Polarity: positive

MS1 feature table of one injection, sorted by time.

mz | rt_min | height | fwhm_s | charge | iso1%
498.478 | 16.34 | 3.2e1 | 10 | - | -
685.579 | 16.34 | 2.8e1 | 5 | - | -
727.614 | 16.34 | 2.1e1 | 3 | - | -
103.964 | 16.34 | 2.0e1 | 5 | - | -
136.027 | 16.34 | 1.6e1 | 9 | - | -
768.680 | 16.34 | 1.6e1 | 5 | - | -
733.554 | 16.34 | 1.2e1 | 4 | - | -
581.541 | 16.35 | 4.9e1 | 13 | - | -
508.463 | 16.35 | 3.0e1 | 3 | - | -
558.463 | 16.35 | 2.5e1 | 4 | - | -
559.459 | 16.35 | 2.3e1 | 4 | - | -
611.148 | 16.35 | 5.7e1 | 5 | - | -
630.547 | 16.35 | 5.3e1 | 3 | - | -
637.582 | 16.35 | 4.7e1 | 5 | - | -
600.505 | 16.35 | 4.0e1 | 5 | - | -
617.519 | 16.35 | 3.8e1 | 4 | - | -
631.551 | 16.35 | 3.6e1 | 5 | - | -
539.491 | 16.35 | 3.2e1 | 5 | - | -
547.467 | 16.35 | 2.2e1 | 5 | - | -
667.545 | 16.35 | 1.8e1 | 3 | - | -
147.934 | 16.35 | 1.3e1 | 8 | - | -
146.985 | 16.36 | 3.7e1 | 22 | - | -
510.478 | 16.36 | 3.5e1 | 5 | - | -
523.477 | 16.36 | 2.7e1 | 7 | - | -
655.557 | 16.36 | 2.5e1 | 4 | - | -
124.085 | 16.36 | 1.5e1 | 4 | - | -
635.581 | 16.37 | 5.0e1 | 9 | - | -
663.608 | 16.37 | 4.5e1 | 9 | - | -
654.555 | 16.37 | 3.0e1 | 4 | - | -
739.619 | 16.37 | 1.2e1 | 6 | - | -
609.557 | 16.38 | 5.2e1 | 8 | - | -
551.499 | 16.38 | 4.1e1 | 5 | - | -
714.634 | 16.38 | 3.1e1 | 6 | - | -
732.648 | 16.38 | 2.8e1 | 5 | - | -
129.994 | 16.38 | 2.0e1 | 2 | - | -
613.147 | 16.38 | 1.9e1 | 5 | - | -
510.455 | 16.39 | 4.1e1 | 5 | - | -
614.529 | 16.39 | 4.1e1 | 5 | - | -
265.957 | 16.39 | 3.2e1 | 9 | - | -
471.300 | 16.39 | 2.5e1 | 3 | - | -
500.484 | 16.39 | 1.9e1 | 3 | - | -
509.447 | 16.39 | 1.6e1 | 5 | - | -
605.539 | 16.40 | 5.3e1 | 6 | - | -
535.461 | 16.40 | 3.3e1 | 4 | - | -
659.593 | 16.40 | 3.1e1 | 5 | - | -
785.623 | 16.40 | 7.1e0 | 5 | - | -
582.549 | 16.41 | 5.9e1 | 3 | - | -
688.607 | 16.41 | 4.6e1 | 8 | - | -
617.540 | 16.41 | 4.1e1 | 5 | - | -
512.483 | 16.41 | 3.7e1 | 4 | - | -
598.587 | 16.41 | 3.4e1 | 3 | - | -
102.091 | 16.41 | 3.0e1 | 6 | - | -
143.962 | 16.41 | 2.9e1 | 8 | - | -
511.483 | 16.41 | 2.4e1 | 4 | - | -
709.606 | 16.41 | 1.6e1 | 4 | - | -
567.303 | 16.41 | 1.2e1 | 7 | - | -
112.521 | 16.41 | 1.0e1 | 9 | - | -
524.483 | 16.41 | 5.5e1 | 17 | - | -
628.530 | 16.41 | 4.5e1 | 4 | - | -
652.630 | 16.41 | 4.4e1 | 4 | - | -
522.467 | 16.41 | 4.2e1 | 3 | - | -
615.507 | 16.41 | 4.2e1 | 9 | - | -
551.488 | 16.41 | 3.5e1 | 7 | - | -
508.458 | 16.41 | 3.0e1 | 6 | - | -
484.455 | 16.41 | 2.5e1 | 6 | - | -
557.435 | 16.41 | 1.5e1 | 5 | - | -
693.617 | 16.42 | 4.1e1 | 5 | - | -
601.493 | 16.42 | 3.4e1 | 6 | - | -
520.458 | 16.42 | 2.8e1 | 8 | - | -
726.639 | 16.42 | 2.2e1 | 3 | - | -
750.621 | 16.42 | 1.6e1 | 3 | - | -
500.494 | 16.42 | 1.5e1 | 3 | - | -
612.141 | 16.43 | 5.3e1 | 9 | - | -
607.556 | 16.43 | 5.2e1 | 10 | - | -
671.571 | 16.43 | 2.9e1 | 10 | - | -
624.166 | 16.43 | 2.5e1 | 6 | - | -
171.152 | 16.43 | 1.6e1 | 4 | - | -
629.541 | 16.44 | 3.8e1 | 6 | - | -
675.605 | 16.44 | 3.0e1 | 6 | - | -
229.139 | 16.44 | 2.7e1 | 6 | - | -
669.586 | 16.44 | 2.1e1 | 4 | - | -
713.616 | 16.44 | 1.9e1 | 7 | - | -
170.096 | 16.44 | 1.8e1 | 6 | - | -
530.443 | 16.44 | 1.6e1 | 7 | - | -
490.403 | 16.44 | 1.3e1 | 5 | - | -
593.544 | 16.45 | 5.7e1 | 6 | - | -
226.945 | 16.45 | 3.9e1 | 9 | - | -
673.592 | 16.45 | 3.7e1 | 4 | - | -
698.611 | 16.45 | 2.3e1 | 2 | - | -
541.515 | 16.45 | 2.0e1 | 8 | - | -
468.421 | 16.45 | 1.4e1 | 4 | - | -
456.441 | 16.45 | 1.3e1 | 6 | - | -
672.589 | 16.46 | 4.8e1 | 7 | - | -
586.502 | 16.46 | 2.9e1 | 7 | - | -
139.996 | 16.46 | 2.3e1 | 4 | - | -
749.693 | 16.46 | 1.2e1 | 4 | - | -
793.509 | 16.46 | 1.1e1 | 5 | - | -
567.521 | 16.46 | 4.9e1 | 4 | - | -
649.587 | 16.46 | 4.9e1 | 5 | - | -
589.505 | 16.46 | 4.8e1 | 17 | - | -
523.470 | 16.46 | 2.7e1 | 3 | - | -
583.566 | 16.46 | 2.5e1 | 5 | - | -
715.142 | 16.46 | 1.3e1 | 5 | - | -
749.487 | 16.46 | 1.3e1 | 3 | - | -
644.561 | 16.47 | 5.4e1 | 7 | - | -
577.512 | 16.47 | 4.6e1 | 12 | - | -
603.516 | 16.47 | 4.2e1 | 6 | - | -
694.638 | 16.47 | 4.1e1 | 3 | - | -
685.573 | 16.47 | 3.5e1 | 6 | - | -
710.620 | 16.47 | 2.2e1 | 3 | - | -
683.580 | 16.47 | 2.0e1 | 5 | - | -
744.663 | 16.47 | 1.8e1 | 4 | - | -
492.424 | 16.47 | 1.6e1 | 4 | - | -
759.647 | 16.47 | 1.5e1 | 3 | - | -
562.499 | 16.48 | 5.4e1 | 4 | - | -
662.594 | 16.48 | 5.3e1 | 4 | - | -
548.488 | 16.48 | 4.8e1 | 5 | - | -
654.553 | 16.48 | 3.6e1 | 7 | - | -
518.434 | 16.48 | 2.7e1 | 3 | - | -
184.987 | 16.48 | 2.3e1 | 2 | - | -
514.495 | 16.48 | 2.0e1 | 3 | - | -
124.089 | 16.48 | 1.7e1 | 6 | - | -
764.667 | 16.48 | 1.3e1 | 7 | - | -
105.957 | 16.48 | 1.0e1 | 6 | - | -
548.480 | 16.49 | 5.4e1 | 19 | - | -
623.569 | 16.49 | 5.2e1 | 3 | - | -
215.123 | 16.49 | 2.5e1 | 4 | - | -
182.188 | 16.49 | 2.2e1 | 6 | - | -
393.283 | 16.49 | 1.5e1 | 4 | - | -
507.430 | 16.49 | 1.4e1 | 5 | - | -
631.552 | 16.50 | 4.4e1 | 13 | - | -
551.500 | 16.50 | 3.8e1 | 8 | - | -
536.486 | 16.51 | 4.7e1 | 17 | - | -
588.512 | 16.51 | 4.3e1 | 8 | - | -
699.581 | 16.51 | 2.5e1 | 7 | - | -
494.441 | 16.51 | 2.3e1 | 10 | - | -
762.642 | 16.51 | 1.5e1 | 5 | - | -
466.407 | 16.51 | 1.2e1 | 4 | - | -
605.536 | 16.52 | 5.1e1 | 11 | - | -
609.574 | 16.52 | 4.9e1 | 8 | - | -
565.516 | 16.52 | 4.4e1 | 11 | - | -
512.482 | 16.52 | 2.9e1 | 7 | - | -
514.503 | 16.52 | 2.0e1 | 6 | - | -
442.301 | 16.52 | 1.3e1 | 4 | - | -
149.934 | 16.52 | 1.2e1 | 4 | - | -
663.609 | 16.52 | 4.4e1 | 5 | - | -
720.671 | 16.52 | 3.2e1 | 3 | - | -
688.620 | 16.53 | 5.3e1 | 3 | - | -
215.119 | 16.53 | 2.7e1 | 4 | - | -
585.461 | 16.53 | 1.8e1 | 5 | - | -
500.483 | 16.53 | 1.4e1 | 8 | - | -
576.504 | 16.54 | 5.5e1 | 10 | - | -
591.514 | 16.54 | 5.1e1 | 5 | - | -
567.537 | 16.54 | 4.5e1 | 5 | - | -
658.564 | 16.54 | 4.1e1 | 4 | - | -
143.966 | 16.54 | 1.5e1 | 9 | - | -
555.416 | 16.54 | 1.3e1 | 3 | - | -
136.022 | 16.54 | 1.2e1 | 7 | - | -
567.316 | 16.54 | 9.3e0 | 3 | - | -
574.487 | 16.55 | 4.7e1 | 20 | - | -
670.585 | 16.55 | 4.1e1 | 3 | - | -
542.537 | 16.55 | 2.6e1 | 9 | - | -
723.582 | 16.55 | 2.2e1 | 6 | - | -
111.523 | 16.55 | 7.1e0 | 5 | - | -
595.556 | 16.56 | 4.9e1 | 22 | - | -
413.254 | 16.56 | 4.5e1 | 10 | - | -
534.459 | 16.56 | 3.9e1 | 16 | - | -
601.507 | 16.56 | 3.4e1 | 6 | - | -
569.537 | 16.56 | 3.2e1 | 3 | - | -
721.562 | 16.56 | 2.6e1 | 4 | - | -
490.396 | 16.56 | 1.2e1 | 4 | - | -
927.143 | 16.56 | 1.1e1 | 5 | - | -
767.616 | 16.56 | 1.1e1 | 5 | - | -
229.139 | 16.57 | 3.1e1 | 7 | - | -
794.673 | 16.57 | 1.6e1 | 3 | - | -
801.651 | 16.57 | 1.2e1 | 5 | - | -
621.387 | 16.57 | 2.9e1 | 3 | - | -
519.434 | 16.57 | 2.4e1 | 8 | - | -
511.462 | 16.57 | 2.0e1 | 4 | - | -
471.307 | 16.57 | 2.0e1 | 6 | - | -
726.625 | 16.57 | 1.9e1 | 5 | - | -
217.098 | 16.57 | 1.7e1 | 4 | - | -
678.615 | 16.58 | 5.4e1 | 13 | - | -
625.597 | 16.58 | 3.3e1 | 5 | - | -
273.154 | 16.58 | 3.1e1 | 4 | - | -
561.478 | 16.58 | 3.0e1 | 5 | - | -
496.452 | 16.58 | 2.8e1 | 7 | - | -
124.092 | 16.58 | 1.4e1 | 10 | - | -
591.522 | 16.59 | 5.4e1 | 8 | - | -
645.543 | 16.59 | 5.0e1 | 3 | - | -
593.537 | 16.59 | 4.7e1 | 4 | - | -
524.478 | 16.59 | 4.2e1 | 5 | - | -
704.644 | 16.59 | 3.9e1 | 4 | - | -
146.981 | 16.59 | 3.1e1 | 7 | - | -
547.457 | 16.59 | 2.8e1 | 7 | - | -
597.565 | 16.59 | 2.6e1 | 4 | - | -
685.590 | 16.59 | 2.5e1 | 7 | - | -
494.436 | 16.59 | 2.3e1 | 3 | - | -
304.962 | 16.59 | 2.1e1 | 3 | - | -
170.094 | 16.59 | 1.2e1 | 4 | - | -
688.605 | 16.60 | 5.1e1 | 7 | - | -
647.569 | 16.60 | 5.0e1 | 5 | - | -
575.487 | 16.60 | 3.4e1 | 6 | - | -
102.132 | 16.60 | 2.6e1 | 26 | - | -
673.578 | 16.60 | 2.5e1 | 5 | - | -
112.022 | 16.60 | 1.8e1 | 5 | - | -
149.929 | 16.60 | 9.1e0 | 3 | - | -
666.633 | 16.61 | 4.5e1 | 7 | - | -
614.517 | 16.61 | 3.7e1 | 4 | - | -
684.573 | 16.61 | 3.4e1 | 8 | - | -
129.990 | 16.61 | 3.2e1 | 9 | - | -
259.143 | 16.61 | 1.4e1 | 5 | - | -
359.217 | 16.61 | 1.2e1 | 3 | - | -
540.520 | 16.62 | 5.5e1 | 5 | - | -
588.503 | 16.62 | 4.5e1 | 6 | - | -
605.544 | 16.62 | 4.3e1 | 6 | - | -
522.469 | 16.62 | 3.9e1 | 12 | - | -
631.539 | 16.63 | 3.9e1 | 4 | - | -
722.677 | 16.63 | 2.6e1 | 6 | - | -
661.584 | 16.63 | 4.4e1 | 8 | - | -
663.601 | 16.63 | 3.9e1 | 12 | - | -
510.473 | 16.63 | 3.3e1 | 11 | - | -
684.592 | 16.63 | 3.1e1 | 3 | - | -
103.963 | 16.63 | 2.5e1 | 8 | - | -
437.339 | 16.63 | 1.3e1 | 7 | - | -
663.414 | 16.63 | 9.1e0 | 3 | - | -
279.150 | 16.64 | 5.1e1 | 4 | - | -
589.493 | 16.64 | 3.6e1 | 5 | - | -
673.592 | 16.64 | 3.0e1 | 3 | - | -
563.497 | 16.64 | 2.9e1 | 5 | - | -
716.639 | 16.64 | 2.7e1 | 4 | - | -
484.459 | 16.64 | 1.8e1 | 10 | - | -
105.962 | 16.64 | 1.5e1 | 20 | - | -
464.400 | 16.64 | 9.7e0 | 6 | - | -
581.542 | 16.65 | 4.1e1 | 9 | - | -
683.572 | 16.65 | 2.0e1 | 4 | - | -
493.421 | 16.65 | 1.2e1 | 5 | - | -
674.606 | 16.66 | 5.7e1 | 5 | - | -
167.036 | 16.66 | 4.8e1 | 3 | - | -
601.499 | 16.66 | 3.3e1 | 6 | - | -
469.894 | 16.66 | 2.1e1 | 7 | - | -
315.165 | 16.66 | 9.5e0 | 4 | - | -
554.529 | 16.67 | 5.7e1 | 3 | - | -
102.096 | 16.67 | 2.1e1 | 5 | - | -
136.027 | 16.67 | 1.5e1 | 4 | - | -
611.588 | 16.68 | 3.0e1 | 14 | - | -
496.465 | 16.68 | 2.3e1 | 5 | - | -
703.642 | 16.68 | 2.3e1 | 5 | - | -
304.964 | 16.68 | 2.2e1 | 7 | - | -
731.658 | 16.68 | 1.9e1 | 4 | - | -
808.674 | 16.68 | 1.5e1 | 4 | - | -
550.491 | 16.68 | 5.7e1 | 5 | - | -
609.555 | 16.68 | 4.5e1 | 3 | - | -
706.653 | 16.68 | 3.9e1 | 10 | - | -
639.604 | 16.68 | 3.5e1 | 4 | - | -
644.560 | 16.69 | 5.3e1 | 8 | - | -
649.591 | 16.69 | 4.8e1 | 5 | - | -
593.539 | 16.69 | 4.6e1 | 3 | - | -
577.506 | 16.69 | 4.2e1 | 10 | - | -
714.623 | 16.69 | 3.1e1 | 6 | - | -
494.435 | 16.69 | 2.8e1 | 3 | - | -
182.191 | 16.69 | 2.7e1 | 8 | - | -
124.092 | 16.69 | 1.4e1 | 10 | - | -
660.589 | 16.70 | 5.9e1 | 4 | - | -
680.630 | 16.70 | 5.4e1 | 4 | - | -
579.524 | 16.70 | 5.2e1 | 12 | - | -
647.578 | 16.70 | 4.6e1 | 9 | - | -
615.512 | 16.70 | 3.4e1 | 15 | - | -
226.947 | 16.71 | 5.9e1 | 16 | - | -
565.512 | 16.71 | 4.2e1 | 11 | - | -
587.484 | 16.71 | 3.5e1 | 18 | - | -
746.654 | 16.71 | 2.9e1 | 4 | - | -
603.528 | 16.72 | 4.4e1 | 4 | - | -
659.570 | 16.72 | 3.4e1 | 8 | - | -
560.480 | 16.72 | 3.2e1 | 5 | - | -
553.507 | 16.72 | 2.4e1 | 2 | - | -
520.449 | 16.73 | 2.9e1 | 4 | - | -
685.599 | 16.73 | 2.2e1 | 4 | - | -
103.961 | 16.73 | 1.8e1 | 4 | - | -
326.859 | 16.73 | 1.3e1 | 6 | - | -
593.545 | 16.73 | 5.2e1 | 5 | - | -
619.550 | 16.73 | 4.9e1 | 11 | - | -
658.571 | 16.73 | 4.8e1 | 8 | - | -
158.966 | 16.73 | 4.4e1 | 21 | - | -
623.586 | 16.73 | 4.1e1 | 2 | - | -
229.139 | 16.73 | 3.0e1 | 8 | - | -
545.443 | 16.73 | 1.8e1 | 6 | - | -
217.102 | 16.73 | 1.7e1 | 7 | - | -
740.649 | 16.73 | 1.7e1 | 5 | - | -
136.021 | 16.73 | 1.1e1 | 6 | - | -
619.404 | 16.73 | 1.1e1 | 5 | - | -
144.983 | 16.74 | 5.4e1 | 3 | - | -
686.607 | 16.74 | 4.8e1 | 5 | - | -
548.491 | 16.74 | 4.3e1 | 7 | - | -
273.156 | 16.74 | 3.7e1 | 3 | - | -
567.535 | 16.74 | 3.5e1 | 3 | - | -
533.451 | 16.74 | 2.4e1 | 9 | - | -
749.655 | 16.74 | 1.9e1 | 3 | - | -
656.567 | 16.75 | 3.3e1 | 7 | - | -
549.472 | 16.75 | 3.3e1 | 4 | - | -
259.140 | 16.75 | 1.6e1 | 4 | - | -
635.576 | 16.76 | 5.6e1 | 12 | - | -
619.545 | 16.76 | 5.1e1 | 5 | - | -
591.521 | 16.76 | 4.5e1 | 7 | - | -
546.470 | 16.76 | 4.1e1 | 4 | - | -
701.627 | 16.76 | 2.8e1 | 9 | - | -
170.099 | 16.76 | 1.9e1 | 11 | - | -
762.643 | 16.76 | 1.6e1 | 4 | - | -
477.388 | 16.76 | 1.3e1 | 4 | - | -
652.604 | 16.77 | 5.4e1 | 4 | - | -
609.572 | 16.77 | 5.1e1 | 8 | - | -
694.628 | 16.77 | 4.6e1 | 6 | - | -
641.534 | 16.77 | 2.9e1 | 5 | - | -
670.588 | 16.77 | 2.7e1 | 6 | - | -
215.123 | 16.77 | 2.7e1 | 6 | - | -
715.623 | 16.77 | 2.4e1 | 6 | - | -
523.464 | 16.77 | 2.3e1 | 7 | - | -
725.654 | 16.77 | 2.2e1 | 3 | - | -
102.093 | 16.77 | 2.1e1 | 3 | - | -
607.548 | 16.78 | 5.7e1 | 15 | - | -
579.532 | 16.78 | 5.1e1 | 5 | - | -
647.568 | 16.78 | 4.7e1 | 5 | - | -
494.435 | 16.78 | 3.1e1 | 6 | - | -
641.542 | 16.78 | 2.7e1 | 4 | - | -
469.896 | 16.78 | 1.8e1 | 6 | - | -
616.519 | 16.79 | 4.9e1 | 4 | - | -
651.582 | 16.79 | 4.6e1 | 3 | - | -
574.493 | 16.79 | 4.6e1 | 8 | - | -
628.530 | 16.79 | 4.5e1 | 14 | - | -
599.484 | 16.79 | 2.7e1 | 6 | - | -
527.497 | 16.79 | 2.1e1 | 4 | - | -
186.153 | 16.79 | 1.6e1 | 4 | - | -
493.427 | 16.79 | 1.4e1 | 3 | - | -
537.129 | 16.79 | 4.9e1 | 6 | - | -
541.090 | 16.79 | 4.4e1 | 3 | - | -
667.596 | 16.79 | 3.5e1 | 4 | - | -
182.189 | 16.79 | 3.0e1 | 4 | - | -
545.419 | 16.79 | 2.0e1 | 5 | - | -
259.148 | 16.79 | 1.5e1 | 4 | - | -
631.545 | 16.80 | 4.2e1 | 6 | - | -
338.330 | 16.80 | 1.8e1 | 10 | - | -
672.576 | 16.81 | 4.9e1 | 3 | - | -
659.572 | 16.81 | 4.2e1 | 4 | - | -
652.629 | 16.81 | 4.0e1 | 4 | - | -
615.518 | 16.81 | 3.0e1 | 5 | - | -
542.079 | 16.81 | 2.8e1 | 4 | - | -
526.497 | 16.82 | 4.7e1 | 11 | - | -
603.522 | 16.82 | 4.7e1 | 7 | - | -
534.465 | 16.82 | 4.1e1 | 22 | - | -
129.991 | 16.82 | 3.8e1 | 5 | - | -
586.491 | 16.82 | 3.4e1 | 5 | - | -
623.472 | 16.82 | 2.1e1 | 4 | - | -
738.658 | 16.82 | 1.7e1 | 5 | - | -
540.381 | 16.82 | 1.1e1 | 6 | - | -
633.568 | 16.83 | 5.5e1 | 11 | - | -
605.534 | 16.83 | 5.4e1 | 16 | - | -
560.474 | 16.83 | 4.1e1 | 8 | - | -
555.532 | 16.83 | 2.6e1 | 7 | - | -
521.448 | 16.83 | 2.2e1 | 8 | - | -
124.090 | 16.83 | 1.6e1 | 6 | - | -
602.520 | 16.84 | 5.5e1 | 35 | - | -
595.555 | 16.84 | 4.8e1 | 6 | - | -
685.575 | 16.84 | 3.3e1 | 9 | - | -
520.447 | 16.84 | 2.7e1 | 3 | - | -
102.089 | 16.84 | 2.6e1 | 5 | - | -
419.296 | 16.84 | 2.1e1 | 9 | - | -
605.545 | 16.84 | 5.0e1 | 4 | - | -
799.633 | 16.84 | 1.6e1 | 8 | - | -
111.025 | 16.84 | 1.6e1 | 4 | - | -
326.865 | 16.84 | 1.5e1 | 5 | - | -
236.981 | 16.84 | 1.4e1 | 6 | - | -
575.482 | 16.85 | 4.4e1 | 4 | - | -
617.534 | 16.85 | 3.7e1 | 5 | - | -
663.598 | 16.85 | 3.7e1 | 5 | - | -
525.479 | 16.85 | 3.1e1 | 6 | - | -
215.119 | 16.85 | 2.8e1 | 7 | - | -
699.614 | 16.85 | 2.5e1 | 5 | - | -
518.430 | 16.85 | 2.3e1 | 4 | - | -
392.268 | 16.85 | 1.9e1 | 4 | - | -
226.951 | 16.86 | 5.8e1 | 4 | - | -
678.637 | 16.86 | 5.0e1 | 5 | - | -
696.602 | 16.86 | 4.4e1 | 9 | - | -
129.993 | 16.86 | 3.6e1 | 14 | - | -
600.499 | 16.86 | 3.6e1 | 6 | - | -
673.592 | 16.86 | 3.4e1 | 2 | - | -
730.662 | 16.86 | 2.9e1 | 5 | - | -
761.639 | 16.86 | 1.6e1 | 4 | - | -
511.484 | 16.86 | 1.6e1 | 5 | - | -
638.596 | 16.87 | 5.9e1 | 5 | - | -
591.509 | 16.87 | 4.7e1 | 8 | - | -
684.583 | 16.87 | 3.8e1 | 5 | - | -
551.489 | 16.87 | 3.7e1 | 3 | - | -
710.637 | 16.87 | 3.6e1 | 9 | - | -
549.490 | 16.87 | 3.6e1 | 4 | - | -
146.983 | 16.87 | 3.3e1 | 9 | - | -
709.640 | 16.87 | 3.3e1 | 4 | - | -
149.024 | 16.87 | 2.2e1 | 9 | - | -
430.884 | 16.87 | 1.9e1 | 3 | - | -
136.022 | 16.87 | 1.3e1 | 4 | - | -
609.559 | 16.88 | 5.1e1 | 6 | - | -
